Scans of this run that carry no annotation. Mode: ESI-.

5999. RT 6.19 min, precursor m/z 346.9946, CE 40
306.9874 100
326.9951 93
279.1212 81
211.1336 67
240.9892 64
278.9905 60
112.9845 41
266.9922 38
238.9918 34
286.9992 33
190.9923 27
218.9891 26
259.0014 22
223.0008 18
307.0214 18
247.0026 17
298.9990 17
178.9943 16
202.9944 16
68.9950 15
116.9959 15
211.0019 13
243.0079 12
250.9969 11
256.9863 11
228.9916 11
230.9899 10
140.9963 10
203.0145 9
260.9980 9
232.9845 9
194.9892 9
221.0047 8
182.9885 8
226.9935 8
164.9973 8

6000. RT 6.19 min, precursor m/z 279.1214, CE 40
211.1337 100
238.9933 53
259.0025 41
279.1223 36
218.9868 33
190.9923 30
192.9891 30
180.9889 19
211.0011 15
130.9916 14
231.0096 11
116.9947 11
230.9884 8
92.9946 8
142.9916 8
228.9892 6
68.9948 6
140.9950 6
166.9918 6
202.9922 5
152.9949 5
250.9926 5
182.9887 5
193.1254 5
191.0116 4
199.0024 3
214.9957 3
188.9984 3
132.9909 3
211.1000 3
96.9598 3
194.9893 3
146.9883 3
173.0027 3
164.9971 2
59.0130 2

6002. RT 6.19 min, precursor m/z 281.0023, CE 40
240.9887 100
260.9994 53
116.9947 21
232.9870 20
204.9891 17
166.9918 16
221.0058 14
194.9870 14
128.9955 13
144.9898 12
190.9929 11
200.9968 9
164.9960 9
214.9998 9
216.9892 8
220.9858 8
154.9918 7
252.9883 7
212.9991 7
233.0078 6
180.9896 6
130.9914 6
192.9917 5
185.0016 5
173.0012 5
92.9947 4
182.9872 4
214.9745 4
142.9918 4
132.9913 4
146.9885 3
231.0083 3
193.0104 3
170.9893 3
240.9503 3
108.9908 3

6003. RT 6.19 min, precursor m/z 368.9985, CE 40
369.0029 100
328.9918 71
348.9987 52
216.9889 46
264.9895 43
288.9949 34
244.9831 34
308.9992 30
284.9963 28
252.9881 27
178.9918 23
280.9890 21
240.9925 18
205.0100 18
268.9890 17
164.9271 16
301.0003 15
339.0517 14
185.0014 14
214.9955 14
225.0172 13
92.9953 11
116.9958 11
245.0240 10
166.9938 10
221.0055 9
321.0000 9
229.1837 9
238.9953 9
194.9889 9
232.9857 9
212.9986 9
68.9952 9
200.9989 8
202.9946 8
305.0107 8

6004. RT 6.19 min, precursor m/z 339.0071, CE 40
278.9916 100
298.9922 86
319.0004 56
290.9920 40
221.1181 38
250.9926 34
202.9926 26
259.0017 24
215.8613 23
59.0132 23
254.9900 22
116.9962 20
238.9922 19
92.9946 19
230.9908 19
324.0645 17
204.9917 15
248.9954 14
214.9927 14
182.9874 14
166.9940 12
228.9931 12
186.9985 12
271.0034 12
222.9978 11
232.9870 11
252.9890 11
265.0543 11
280.0742 11
68.9953 10
281.0496 10
279.0184 10
164.9978 10
170.9892 10
154.9935 9
218.9898 9

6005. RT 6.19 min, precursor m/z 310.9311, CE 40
174.9553 100
146.9601 52
290.9917 42
250.9933 21
271.0039 19
202.9923 14
222.9997 12
215.1446 11
240.9882 10
242.9438 10
230.9863 9
204.9888 8
118.9650 7
244.9834 6
291.0262 6
178.9921 5
214.9928 5
216.9894 5
242.9899 5
262.9980 4
194.9892 4
68.9951 4
154.9943 3
164.9975 3
176.9976 3
243.0116 3
116.9961 3
92.9956 2
206.9888 2
247.0020 2
108.9904 2
166.9938 2
112.9853 2
140.9959 2
132.9903 2
226.9941 2

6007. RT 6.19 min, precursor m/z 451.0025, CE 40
214.1666 100
306.9845 53
247.0000 51
307.0213 44
287.0130 40
240.9896 40
267.0064 37
326.9908 35
226.9923 34
346.9910 31
278.9904 28
390.9969 21
327.0284 20
431.0066 19
410.9986 19
228.9904 15
300.9728 15
210.9999 14
298.9946 13
110.9754 13
351.0015 13
112.9849 13
154.9927 13
367.0014 12
302.9879 12
190.9939 11
259.0018 11
370.9838 11
216.9915 11
339.0908 10
146.9881 10
256.9846 10
342.9859 10
214.9949 9
252.9905 9
301.0136 9

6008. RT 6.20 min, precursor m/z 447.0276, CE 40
174.9555 100
242.9435 50
146.9603 49
283.0013 21
262.9933 16
406.9994 14
427.0016 13
303.0115 13
301.0055 12
323.0164 12
214.9952 10
386.9999 10
255.0089 9
235.0015 8
366.9981 8
290.9922 7
343.0244 7
298.9964 7
278.9896 6
310.9343 6
242.9901 5
182.9896 5
250.9967 5
300.9631 5
176.9973 5
280.9842 4
318.9871 4
340.9866 4
271.0029 4
264.9930 4
358.9960 4
346.9975 4
339.0057 4
128.9965 4
260.9983 4
223.0213 4

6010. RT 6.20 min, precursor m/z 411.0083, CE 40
411.0073 100
214.2663 55
391.0039 43
350.9960 31
370.9993 30
302.9923 29
330.9893 23
264.9940 21
311.0004 15
290.9931 13
214.9954 13
226.9951 13
190.9940 13
223.0030 13
238.9967 12
218.9897 12
322.9939 11
301.0067 10
68.9949 10
216.9911 10
206.9889 10
262.9944 10
267.0951 9
343.2181 9
240.9900 9
274.9957 9
128.9970 9
267.0311 8
227.0156 8
228.9913 8
92.9952 8
256.9876 8
247.0237 8
202.9952 8
266.9874 8
235.0027 8

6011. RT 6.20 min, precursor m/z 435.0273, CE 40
290.9906 100
415.0049 90
214.2587 88
374.9993 70
395.0017 65
240.9886 64
323.0931 60
310.9982 56
354.9908 53
250.9966 53
271.0042 43
300.9985 43
202.9948 43
308.0742 42
367.2166 41
146.9884 39
266.9892 38
326.9917 38
216.9914 36
223.0009 35
314.9911 33
204.9907 31
92.9950 30
178.9938 29
268.9865 28
286.9956 28
166.9931 27
152.9973 27
334.9951 27
116.9957 26
238.9951 26
331.0014 25
190.9942 24
128.9972 23
308.9991 23
367.0851 22

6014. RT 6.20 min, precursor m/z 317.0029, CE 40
112.9845 100
256.9816 12
180.9725 12
276.9888 11
296.9894 10
228.9888 8
266.9861 5
214.9675 4
152.9959 4
268.9814 4
116.9946 3
190.9923 3
248.9576 3
248.9927 3
132.9896 3
209.0025 2
240.9883 2
232.9813 2
120.9894 2
140.9948 2
198.9800 2
236.9959 2
168.9915 2
218.9869 2
216.9904 2
160.9835 2
92.9946 2
288.9891 2
170.9869 1
108.9894 1
252.9877 1
178.9906 1
200.9946 1
154.9909 1
173.0001 1
182.9849 1

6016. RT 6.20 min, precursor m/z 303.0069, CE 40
216.9891 100
282.9859 93
262.9978 45
254.9900 37
214.9923 35
242.9907 30
235.0010 28
283.0155 26
223.0015 19
166.9940 19
92.9944 18
178.9919 17
194.9893 15
116.9947 14
198.9989 13
235.0957 12
243.0149 12
154.9940 11
202.9949 10
236.9984 9
255.0137 8
146.9883 8
116.0506 7
176.9978 7
195.0081 7
68.9951 7
232.9867 7
219.0079 7
170.9891 7
128.9962 7
252.9935 6
263.0245 6
140.9964 6
215.0123 6
192.9930 6
112.9858 6

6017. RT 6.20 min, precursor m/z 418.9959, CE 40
255.0063 100
234.9994 81
275.0147 70
399.0011 66
294.9846 64
266.9843 64
214.9925 59
228.9897 52
295.0209 51
338.9947 50
378.9978 48
290.9922 45
314.9915 44
358.9963 35
264.9924 32
318.9929 30
334.9996 29
252.9915 29
216.9915 27
300.9820 26
299.0001 25
315.0276 23
350.9957 23
178.9936 22
226.9955 21
373.2630 21
278.9900 19
270.9993 19
247.0015 19
250.9949 18
248.9991 18
223.0013 17
140.9958 16
330.9876 16
204.9908 16
244.9855 16

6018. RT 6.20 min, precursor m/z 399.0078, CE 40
399.0048 100
358.9996 46
338.9949 46
378.9942 44
290.9912 44
318.9879 38
255.0084 24
252.9885 24
298.9928 23
235.0009 18
214.9931 18
300.9948 16
250.9970 16
178.9946 13
310.9991 13
216.9924 13
226.9959 13
271.0024 12
247.0028 12
278.9932 12
266.9899 12
228.9923 12
190.9946 11
211.0024 11
240.9921 11
68.9952 11
206.9894 10
108.9907 10
244.9866 9
231.0091 9
268.9857 9
264.9928 9
202.9941 9
275.0180 8
294.9827 8
140.9961 8

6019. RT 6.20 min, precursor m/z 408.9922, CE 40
304.9818 100
389.0028 72
300.9949 71
368.9924 57
349.0019 48
341.0951 48
328.9933 44
324.9953 41
252.9930 39
302.9913 32
216.9922 30
308.9979 29
288.9949 26
280.9890 25
214.9945 23
264.9897 19
228.9916 19
224.9991 17
197.0033 17
340.9910 16
112.9852 16
260.9994 15
278.9890 15
297.0801 15
240.9908 14
80.9643 14
265.0156 14
293.0736 14
176.9975 14
178.9938 14
245.0072 13
292.9863 13
320.9994 13
283.0027 12
116.9958 12
140.9958 12

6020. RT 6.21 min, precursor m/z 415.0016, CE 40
214.1898 100
394.9979 62
271.0002 59
375.0000 59
250.9936 55
354.9948 54
314.9928 51
202.9927 50
222.9979 47
279.1225 45
240.9879 44
334.9965 43
211.1331 43
291.0160 35
326.9937 31
268.9884 30
311.0154 28
306.9876 27
288.9957 24
112.9860 23
259.0027 22
266.9916 21
178.9942 20
286.9986 19
116.9962 19
238.9957 18
218.9906 18
290.9880 16
216.9907 16
170.9888 15
300.9724 15
190.9948 15
211.0195 15
367.0010 14
243.0081 14
263.0143 14

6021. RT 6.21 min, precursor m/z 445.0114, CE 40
213.8814 100
300.9925 77
404.9995 37
425.0058 36
213.9077 36
252.9935 35
385.0027 29
364.9945 27
321.0016 26
341.0046 24
276.9933 21
233.0065 20
280.9867 20
272.9978 19
112.9857 19
290.9893 17
288.9926 17
240.9908 17
178.9933 16
228.9919 15
324.9950 15
166.9953 14
221.0047 14
336.9986 14
104.9538 13
250.9945 13
212.9979 13
132.9911 12
202.9950 12
241.0148 12
376.9960 12
182.9891 12
185.0035 11
214.9961 11
334.9974 10
256.9858 10

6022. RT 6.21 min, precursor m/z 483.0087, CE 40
213.8845 100
483.0160 99
290.9850 90
318.9803 77
279.0061 70
259.0009 64
279.1247 56
338.9929 55
299.0149 53
358.9986 49
112.9854 49
319.0211 48
240.9926 40
211.1360 39
443.0018 33
300.9873 32
213.8451 32
238.9955 31
379.0014 29
339.0304 27
252.9921 26
463.0107 26
268.9860 23
213.9207 22
288.9963 21
402.9993 20
363.0053 18
202.9944 18
274.9945 16
322.9978 16
214.9934 16
173.0042 15
190.9950 14
203.0351 14
423.0050 13
80.9834 13

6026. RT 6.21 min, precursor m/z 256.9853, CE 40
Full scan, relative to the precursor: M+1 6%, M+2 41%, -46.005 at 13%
92.9946 100
256.9883 79
236.9818 43
216.9892 37
140.9955 37
208.9865 37
237.0017 17
142.9916 16
170.9868 16
228.9888 15
188.9964 14
209.0044 10
192.9895 10
108.9896 9
190.9915 8
217.0100 8
197.0043 8
180.9911 7
176.9953 5
168.9899 5
161.0016 4
178.9942 4
158.9884 3
173.0036 3
146.9883 3
130.9928 3
237.0198 2
206.9895 2
104.9954 2
152.9967 2
128.9953 2
236.9419 2
181.0079 2
197.0224 2
193.0075 2
68.9951 2

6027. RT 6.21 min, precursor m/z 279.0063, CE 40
211.1336 100
238.9935 86
259.0023 73
218.9870 53
190.9922 51
192.9890 41
210.9993 30
231.0088 21
180.9889 21
130.9916 19
116.9946 15
92.9946 14
142.9917 12
202.9925 11
140.9950 10
230.9884 10
152.9948 9
166.9920 9
228.9925 9
216.0753 8
250.9934 8
68.9953 7
216.1017 7
211.0999 5
182.9893 5
171.0076 5
214.9965 5
199.0029 4
194.9893 4
173.0028 4
132.9905 4
112.9853 4
207.1023 3
164.9964 3
178.9945 3
209.0058 3

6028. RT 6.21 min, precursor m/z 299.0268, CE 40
299.0292 100
278.9906 90
282.9950 55
238.9926 33
259.0011 28
150.9878 27
190.9924 19
218.9869 19
116.9946 17
232.9838 17
266.9637 15
250.9926 15
215.0430 14
210.9995 12
204.9888 11
202.9923 10
228.9884 10
284.0336 9
279.0251 9
230.9896 8
182.9888 8
166.9919 8
208.9784 8
231.0111 8
248.9953 7
92.9948 7
152.9668 7
79.9562 6
214.9925 6
222.9987 5
154.9939 5
140.9965 4
194.9884 3
254.9907 3
152.9970 3
191.0116 3

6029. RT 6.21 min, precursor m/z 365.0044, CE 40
365.0034 100
324.9988 43
264.9881 37
345.0000 35
304.9925 29
256.9879 28
276.9941 28
278.9847 28
284.9991 24
228.9879 20
240.9914 16
221.0033 16
316.9894 15
296.9959 15
190.9922 14
241.0138 14
200.9962 13
218.9893 13
301.0027 12
281.0056 11
266.9909 10
238.9966 10
209.0045 10
116.9958 10
216.9922 10
260.9992 10
140.9969 8
92.9952 8
236.9991 7
152.9968 7
180.9918 6
268.9881 6
178.9930 6
245.0051 6
214.9940 6
154.9923 6

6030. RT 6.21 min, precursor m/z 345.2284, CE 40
345.2285 100
325.0005 20
264.9934 20
284.9994 18
305.0053 17
327.2179 15
309.2070 10
256.9879 10
228.9884 8
276.9892 7
247.2066 6
265.2177 5
190.9924 5
291.1979 3
240.9924 3
278.9904 3
218.9903 3
238.9971 3
236.9995 3
214.9953 3
297.0009 3
245.0063 3
188.9982 3
140.9966 3
178.9948 3
200.9984 2
197.0047 2
224.9994 2
209.0043 2
221.0058 2
216.9931 2
300.9850 2
171.1041 2
92.9954 2
280.9858 2
206.9897 2

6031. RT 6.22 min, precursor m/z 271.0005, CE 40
204.9890 100
250.9924 64
202.9924 56
222.9998 37
230.9898 34
231.0092 22
154.9934 22
211.0014 21
108.9897 17
190.9942 16
214.2233 16
116.9946 14
214.2498 12
166.9927 11
164.9959 11
242.9852 9
182.9887 9
203.0121 8
183.0075 8
211.0201 8
140.9963 7
92.9953 7
251.0226 6
68.9951 6
191.0130 6
220.9856 6
194.9885 5
187.0006 5
132.9913 5
162.9996 5
180.9917 5
142.9928 4
118.9936 4
185.0026 4
178.9939 4
210.9823 4

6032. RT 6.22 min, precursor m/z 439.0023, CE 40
371.2440 100
215.0274 75
399.0030 56
419.0088 53
358.9882 47
378.9970 45
215.0005 37
338.9978 34
314.9935 30
264.9932 26
302.9890 25
228.9922 24
242.9896 22
226.9942 22
216.9911 21
112.9854 20
300.9760 19
178.9943 19
301.0140 19
266.9878 19
290.9885 18
262.9933 18
192.9911 18
288.9918 17
116.9956 17
274.9975 16
92.9951 16
334.9994 16
146.9885 16
330.9854 16
350.9962 15
250.9947 15
190.9938 15
355.0044 14
294.9833 14
236.9987 14

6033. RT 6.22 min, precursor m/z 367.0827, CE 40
367.0880 100
352.0592 75
306.9876 39
347.0005 38
309.0403 37
326.9943 36
281.0457 33
240.9882 25
299.0304 24
278.9907 20
323.0930 20
337.0348 19
286.9922 17
202.9946 15
222.9999 14
308.0697 14
238.9960 14
282.9961 13
243.0083 11
324.0625 11
237.0564 10
116.9947 10
190.9921 10
259.0004 10
193.0865 10
266.9929 10
263.0139 9
265.0541 9
214.9924 9
216.9918 9
215.0289 9
218.9893 7
349.2047 7
291.1977 7
290.9907 6
178.9944 6

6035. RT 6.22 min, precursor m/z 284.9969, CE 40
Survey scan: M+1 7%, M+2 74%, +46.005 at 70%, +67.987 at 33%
285.0007 100
264.9941 98
216.9890 80
244.9875 72
178.9920 47
224.9962 15
120.9896 15
245.0157 12
197.0042 11
176.9956 11
194.9877 10
256.9883 9
236.9968 9
214.9917 9
128.9947 7
116.9963 7
198.9988 7
228.9922 6
148.9577 6
265.0228 6
68.9952 6
204.9927 6
146.9880 5
154.9936 5
140.9966 5
168.9926 5
170.9887 4
190.9947 4
166.9946 4
181.0101 4
94.9944 4
188.9985 4
136.9864 4
92.9956 4
216.9673 3
218.9888 3

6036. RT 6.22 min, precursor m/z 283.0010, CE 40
216.9888 100
262.9983 92
242.9913 67
194.9870 60
214.9923 59
223.0021 41
166.9917 41
254.9846 40
202.9945 33
222.9836 32
214.2604 32
116.9944 30
178.9920 29
234.9991 28
128.9948 25
243.0159 24
251.1105 17
132.9893 16
219.0052 15
92.9946 15
156.9898 15
176.9953 14
263.0278 13
198.9984 13
203.0135 12
215.0128 9
195.0063 9
164.9973 9
68.9951 9
214.2346 7
192.9920 7
167.0120 7
154.9940 7
197.0041 6
232.9857 6
212.9985 5

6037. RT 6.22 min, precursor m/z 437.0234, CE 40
272.9951 100
252.9892 89
293.0039 69
313.0105 65
417.0044 39
376.9936 37
300.9896 35
266.9858 30
336.9892 28
397.0000 23
356.9960 22
316.9910 20
288.9932 20
216.9911 20
369.2335 19
290.9908 18
240.9915 18
333.0186 18
164.9281 14
264.9913 14
190.9939 13
248.9972 12
202.9936 12
112.9852 12
308.9971 12
418.9656 12
154.9928 11
223.0017 11
92.9950 10
369.0003 10
205.0093 10
328.9894 9
280.9860 9
332.9787 9
271.0022 9
331.2524 9

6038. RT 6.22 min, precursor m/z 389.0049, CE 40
328.9923 100
348.9990 98
369.0018 74
308.9980 53
216.9896 52
288.9948 47
252.9878 46
264.9883 45
280.9890 43
173.0021 37
214.9952 28
68.9951 27
116.9960 26
152.9973 24
204.9917 24
166.9937 23
236.9991 23
284.9999 23
321.0014 23
178.9942 22
244.9863 21
302.9909 21
92.9954 20
180.9912 20
194.9894 20
300.9997 19
112.9856 18
170.9887 18
154.9931 18
242.9896 17
128.9964 17
233.0061 16
278.9871 16
262.9971 16
146.9877 16
340.9866 15

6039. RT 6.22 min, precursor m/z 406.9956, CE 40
387.0047 100
366.9959 90
346.9962 87
326.9940 67
339.0856 66
290.9852 48
265.0860 47
318.9877 39
300.9943 36
338.9951 35
166.9944 33
252.9924 32
214.9956 31
240.9922 31
112.9855 30
68.9951 29
216.9918 28
250.9963 27
190.9947 27
298.9963 27
92.9953 27
254.9890 26
306.9875 26
276.9935 24
116.9958 24
170.9881 22
223.0014 21
238.9956 21
140.9962 21
202.9945 21
164.9971 20
146.9877 19
178.9932 19
180.9909 19
94.9943 19
262.9942 19

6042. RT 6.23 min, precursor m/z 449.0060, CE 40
449.0121 100
214.2057 71
199.1336 60
300.9954 58
214.2323 58
264.9883 54
408.9926 48
284.9963 45
429.0069 40
359.2862 38
368.9905 28
305.0060 27
388.9995 24
214.9955 23
197.0035 22
190.9930 20
228.9911 20
140.9967 19
302.9881 19
278.9888 18
116.9955 17
240.9906 17
348.9931 17
256.9847 17
170.9886 16
202.9945 16
245.0060 16
329.2358 15
325.0019 15
128.9962 15
276.9924 14
364.9954 14
146.9876 14
340.9866 13
92.9951 13
152.9980 13

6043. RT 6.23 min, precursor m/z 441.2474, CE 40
373.2597 100
441.2458 22
214.8142 21
316.9823 20
395.2424 14
237.1104 13
421.0003 12
174.9556 11
266.9868 10
400.9987 10
301.0020 8
336.9962 7
304.9182 7
313.2438 7
380.9954 6
352.9924 6
146.9620 6
312.9967 6
264.9933 6
240.9936 6
228.9919 5
57.0339 5
292.9871 5
360.9956 5
340.9919 5
356.9996 5
305.1028 5
314.9905 5
248.9980 4
257.0062 4
178.9950 4
116.9952 4
83.0133 4
216.9914 4
101.0242 3
359.2854 3

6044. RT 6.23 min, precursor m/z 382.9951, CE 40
302.9919 100
362.9973 95
322.9920 86
342.9980 79
258.9998 45
238.9929 43
314.9928 41
256.9835 38
190.9924 38
228.9883 35
274.9985 34
226.9928 29
214.8183 27
210.9989 26
266.9907 26
279.0152 26
218.9870 26
283.0011 25
110.9758 23
262.9968 22
276.9953 20
334.9994 19
294.9859 17
178.9943 16
247.0018 16
214.9948 14
140.9963 14
252.9929 14
297.0008 14
188.9977 13
339.0907 13
216.9908 12
206.9893 12
242.9883 12
68.9951 12
235.0008 12

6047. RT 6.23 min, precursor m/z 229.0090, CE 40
229.0123 100
209.0056 50
188.9964 43
161.0011 26
181.0100 21
92.9946 20
140.9949 20
178.9922 15
168.9898 11
208.9853 11
180.9916 9
142.9916 9
197.1184 8
218.2648 6
116.9960 4
153.1295 4
108.9908 4
160.9772 3
68.9952 3
200.9987 3
152.9972 3
215.1311 3
211.1366 3
159.0074 3
118.9928 2
132.9809 2
139.0002 2
127.1129 2
173.0024 2
123.0052 2
73.0079 2
132.9910 2
199.0210 2
164.9983 1
154.9931 1
224.9989 1

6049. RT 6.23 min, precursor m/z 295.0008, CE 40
254.9905 100
274.9984 74
266.9852 46
226.9921 46
206.9872 43
228.9886 41
178.9921 41
235.0033 37
158.9773 36
214.9922 31
255.0184 24
140.9949 24
247.0006 24
130.9829 19
210.9987 18
275.0277 17
190.9943 16
234.9825 14
216.9884 14
244.9845 12
128.9969 10
204.9911 10
92.9954 10
199.0005 9
188.9981 9
116.9957 8
279.9818 8
226.9678 7
263.0953 7
237.1140 7
251.9856 7
231.0081 7
164.9973 6
68.9951 6
166.9946 6
207.0047 6

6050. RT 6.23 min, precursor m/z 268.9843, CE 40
228.9885 100
248.9974 85
268.9869 51
240.9887 23
220.9864 19
154.9919 19
209.0028 18
178.9940 15
200.9964 15
188.9963 14
116.9948 14
182.9868 11
118.9916 7
152.9956 7
202.9929 7
221.0054 6
198.9999 6
132.9909 6
140.9947 6
201.1498 6
204.9899 6
92.9950 6
161.0033 6
180.9922 5
108.9906 5
173.0031 5
104.9956 5
68.9952 4
170.9885 4
168.9912 4
218.9892 3
181.0096 3
164.9969 3
132.9800 3
192.9911 3
185.0045 2

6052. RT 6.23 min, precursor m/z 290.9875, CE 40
290.9918 100
250.9934 35
202.9924 27
204.9890 27
271.0078 24
230.9865 21
223.0000 19
240.9894 17
270.9832 16
154.9921 13
186.9984 13
166.9922 11
116.9945 9
242.9899 9
92.9946 6
207.0057 6
164.9947 6
220.9864 5
108.9906 4
175.0007 4
178.9944 4
231.0074 4
243.0115 4
214.9957 4
194.9896 4
140.9965 4
112.9855 4
183.0076 3
262.9969 3
182.9884 3
180.9927 3
211.0027 3
224.9981 3
200.9986 3
68.9950 3
128.9968 3

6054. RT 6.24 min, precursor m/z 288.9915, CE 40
288.9954 100
228.9885 60
240.9886 55
248.9970 47
268.9879 43
200.9964 18
221.0818 18
269.0145 17
214.8517 15
209.0025 14
221.0042 13
202.9925 12
92.9948 10
178.9942 9
154.9916 9
152.9953 8
174.9552 8
173.0012 7
140.9952 7
116.9946 7
218.9872 7
238.9928 7
180.9922 7
220.9852 6
204.9910 6
170.9881 6
182.9889 5
132.9911 5
199.0010 5
188.9980 5
214.8258 5
185.0031 4
108.9903 4
164.9974 4
190.9945 4
205.0104 4

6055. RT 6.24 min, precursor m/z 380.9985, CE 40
381.0038 100
340.9938 61
360.9999 44
300.9960 41
320.9951 31
252.9935 27
280.9901 17
228.9886 17
292.9897 16
264.9876 16
214.8275 16
290.9923 16
276.9948 13
256.9881 12
273.0001 12
297.0013 12
178.9944 11
294.9862 10
312.9971 10
216.9916 10
266.9909 9
237.0181 9
214.9960 9
92.9955 8
212.9992 8
226.9961 8
116.9961 7
190.9943 7
217.0110 7
204.9919 6
260.9998 6
140.9956 6
211.0008 6
233.0061 6
224.9991 6
214.8658 6

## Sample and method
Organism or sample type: Triticum aestivum
Mass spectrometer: Thermo Q Exactive HF-X Orbitrap
Run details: material: grain; extract: 80% methanol; method: negative polarity, C18; strain: Zhengmai 7698; chromatography: Reversed phase; Thermo Hypersil GOLD C18 (100 x 2.1mm, 1.9um); cultivar: ZM7698
Study: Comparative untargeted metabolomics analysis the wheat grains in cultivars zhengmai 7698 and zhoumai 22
